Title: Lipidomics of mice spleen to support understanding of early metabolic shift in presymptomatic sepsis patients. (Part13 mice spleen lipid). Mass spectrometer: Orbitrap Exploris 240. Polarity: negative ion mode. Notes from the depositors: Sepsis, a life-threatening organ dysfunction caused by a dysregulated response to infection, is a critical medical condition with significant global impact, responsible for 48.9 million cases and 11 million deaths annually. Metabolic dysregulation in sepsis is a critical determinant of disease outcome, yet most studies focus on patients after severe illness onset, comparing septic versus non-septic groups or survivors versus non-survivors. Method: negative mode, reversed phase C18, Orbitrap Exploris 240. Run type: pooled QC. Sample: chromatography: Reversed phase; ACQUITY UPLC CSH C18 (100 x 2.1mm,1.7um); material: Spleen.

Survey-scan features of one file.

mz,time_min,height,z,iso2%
665.973,2.31,6.6e5,1,-
210.950,2.31,5.4e5,-,-
1128.149,2.31,3.9e5,-,-
1130.148,2.31,3.4e5,-,-
1053.151,2.33,8.5e5,-,-
538.114,2.33,6.3e5,-,-
501.087,2.34,2.3e6,-,-
505.142,2.34,5.8e5,-,-
583.986,2.35,1.5e6,-,-
549.089,2.35,1.5e6,-,-
1013.128,2.35,1.3e6,1,84
608.987,2.35,1.0e6,-,-
550.092,2.35,9.6e5,-,-
608.037,2.35,8.4e5,-,-
645.072,2.35,7.7e5,-,-
591.137,2.35,6.7e5,-,-
371.065,2.36,2.8e6,1,-
948.198,2.36,1.7e6,1,-
947.195,2.36,1.5e6,-,-
1012.126,2.36,1.2e6,-,-
533.117,2.36,1.2e6,-,-
594.013,2.36,1.1e6,-,-
610.984,2.36,9.5e5,-,-
544.038,2.36,8.5e5,-,-
525.112,2.36,7.0e5,-,-
627.067,2.36,6.4e5,-,-
645.991,2.36,6.3e5,-,-
551.010,2.36,6.0e5,-,-
203.074,2.37,2.3e6,-,-
201.071,2.37,1.3e6,-,-
526.109,2.37,6.0e5,-,-
513.114,2.37,5.8e5,-,-
551.147,2.38,1.3e6,-,-
524.111,2.39,1.9e6,-,-
502.088,2.40,4.9e5,-,-
1022.155,2.41,1.7e6,-,-
521.082,2.41,1.2e6,-,-
1024.154,2.41,1.0e6,1,35
522.084,2.41,7.8e5,-,-
1135.222,2.41,6.6e5,-,-
732.069,2.41,5.3e5,1,-
534.120,2.41,4.6e5,-,-
993.204,2.41,4.6e5,-,-
523.080,2.41,3.3e5,-,-
707.076,2.42,2.6e6,1,63
785.093,2.42,2.6e6,1,-
391.073,2.42,1.3e6,-,-
569.086,2.42,1.0e6,1,-
734.097,2.42,8.2e5,-,-
1133.221,2.42,7.0e5,-,-
599.060,2.42,5.0e5,-,-
1058.134,2.42,4.7e5,-,-
736.092,2.42,4.3e5,-,-
1052.169,2.42,3.7e5,-,-
1051.168,2.42,3.0e5,-,-
787.063,2.44,2.4e6,1,53
797.961,2.44,2.4e6,1,42
795.964,2.44,2.1e6,1,-
373.045,2.44,1.7e6,1,-
805.993,2.44,1.5e6,1,86
652.045,2.44,1.1e6,1,-
571.111,2.44,7.8e5,-,-
447.082,2.44,6.4e5,-,-
1097.175,2.44,4.7e5,1,57
1060.132,2.44,4.7e5,-,-
1070.159,2.44,4.2e5,-,-
816.022,2.44,3.9e5,1,-
656.067,2.44,3.3e5,-,-
1235.139,2.44,3.0e5,-,-
1040.207,2.44,2.7e5,1,-
631.986,2.45,2.8e6,1,88
642.015,2.45,2.4e6,1,60
445.084,2.45,2.0e6,-,-
595.095,2.45,1.4e6,1,31
623.955,2.45,1.2e6,1,47
621.958,2.45,1.0e6,1,-
635.981,2.45,9.3e5,1,18
683.056,2.45,4.6e5,-,-
573.109,2.45,3.6e5,-,-
1068.160,2.45,3.4e5,1,-
1086.144,2.45,3.1e5,1,-
415.092,2.45,3.1e5,-,-
680.057,2.46,1.7e6,1,38
663.995,2.46,7.8e5,1,18
637.142,2.46,3.7e5,-,-
659.999,2.47,2.2e6,1,85
607.060,2.47,2.9e5,-,-
547.092,2.51,1.2e6,1,-
555.988,2.51,4.0e5,1,88
566.017,2.52,5.6e5,1,55
759.073,2.54,3.0e5,1,49
729.995,2.56,6.6e5,1,79
700.020,2.56,5.3e5,1,71
681.096,2.56,4.7e5,1,43
710.049,2.56,3.8e5,-,-
740.024,2.56,2.9e5,1,44
711.072,2.57,6.0e5,1,42
719.966,2.57,4.0e5,1,95
607.923,2.60,3.7e5,1,51
625.984,2.61,2.0e6,1,61
615.955,2.61,1.7e6,1,91
636.012,2.61,6.6e5,1,35
619.950,2.61,5.7e5,1,-
579.061,2.61,4.9e5,1,34
605.926,2.61,3.3e5,1,-
566.017,2.63,5.1e5,1,45
547.092,2.64,1.0e6,1,25
555.988,2.64,3.9e5,1,87
671.029,2.66,1.1e6,-,-
680.057,2.66,8.0e5,1,39
256.955,2.66,5.6e5,-,-
210.950,2.68,6.5e5,-,-
671.099,2.69,2.6e6,1,49
785.093,2.69,7.2e5,1,-
805.993,2.69,6.1e5,1,77
787.067,2.69,5.8e5,1,57
795.964,2.69,5.0e5,1,102
833.073,2.69,4.2e5,1,53
734.095,2.69,3.0e5,1,47
206.973,2.70,2.2e6,-,-
465.304,2.71,9.4e5,1,-
207.837,2.71,4.2e5,-,-
341.049,2.71,2.8e5,-,-
757.073,2.78,3.1e5,1,47
547.092,2.79,4.7e5,1,-
659.999,2.81,1.9e6,1,91
205.840,2.81,4.0e5,-,-
680.057,2.82,1.8e6,1,39
663.995,2.82,6.9e5,1,21
445.084,2.82,4.4e5,1,-
221.842,2.82,4.2e5,-,-
219.845,2.84,6.6e5,-,-
215.868,2.84,2.9e5,-,-
729.995,2.85,3.3e5,1,79
747.046,2.89,2.9e6,-,-
771.992,2.89,1.1e6,-,-
769.995,2.89,7.6e5,1,-
757.026,2.89,5.6e5,1,82
773.990,2.90,5.1e5,1,-
795.031,2.90,4.7e5,-,-
697.127,2.90,4.2e5,-,-
732.024,2.90,4.1e5,-,-
656.068,2.90,3.5e5,-,-
1314.197,2.91,7.6e5,-,-
691.135,2.91,4.6e5,-,-
635.150,2.92,1.9e6,-,-
634.154,2.92,4.7e5,-,-
357.085,2.92,3.9e5,-,-
570.846,2.92,3.2e5,-,-
224.027,2.93,3.0e6,1,-
636.151,2.93,1.4e6,1,-
680.158,2.93,1.4e6,-,-
738.080,2.93,6.7e5,-,-
689.138,2.93,5.7e5,-,-
339.075,2.93,4.5e5,-,-
1271.230,2.93,4.4e5,-,-
434.871,2.93,4.3e5,-,-
203.087,2.94,2.4e6,-,-
433.102,2.94,1.8e6,1,-
359.083,2.94,1.2e6,-,-
731.066,2.94,1.1e6,1,33
201.071,2.94,9.7e5,-,-
315.057,2.94,9.1e5,-,-
285.065,2.94,7.9e5,-,-
730.119,2.94,7.4e5,-,-
203.074,2.94,6.8e5,-,-
794.110,2.94,4.3e5,-,-
227.495,2.94,4.2e5,-,-
742.052,2.94,4.0e5,-,-
672.149,2.94,3.7e5,-,-
502.859,2.94,3.6e5,-,-
1308.202,2.95,2.8e6,1,-
225.025,2.95,2.7e6,-,-
1312.199,2.95,2.4e6,1,-
317.071,2.95,1.7e6,-,-
775.105,2.95,7.2e5,1,-
772.992,2.95,7.1e5,-,-
1315.195,2.95,4.2e5,-,-
1273.319,2.95,3.2e5,-,-
581.140,2.96,1.3e6,1,-
709.077,2.96,8.4e5,-,-
521.082,2.96,8.3e5,-,-
1278.222,2.96,7.2e5,1,-
710.079,2.96,7.1e5,-,-
749.044,2.96,6.3e5,-,-
522.083,2.96,5.4e5,-,-
739.080,2.97,7.3e5,-,-
796.027,2.97,6.6e5,-,-
699.049,2.97,4.3e5,-,-
690.139,2.97,4.1e5,-,-
1270.230,2.97,3.7e5,-,-
758.026,2.97,3.0e5,-,-
804.059,2.98,4.5e5,1,-
758.072,2.98,3.4e5,-,-
655.068,2.99,1.6e6,1,54
748.043,2.99,1.3e6,-,-
699.124,2.99,3.1e5,-,-
794.030,3.01,7.6e5,-,-
767.154,3.01,4.3e5,-,-
700.125,3.01,2.8e5,-,-
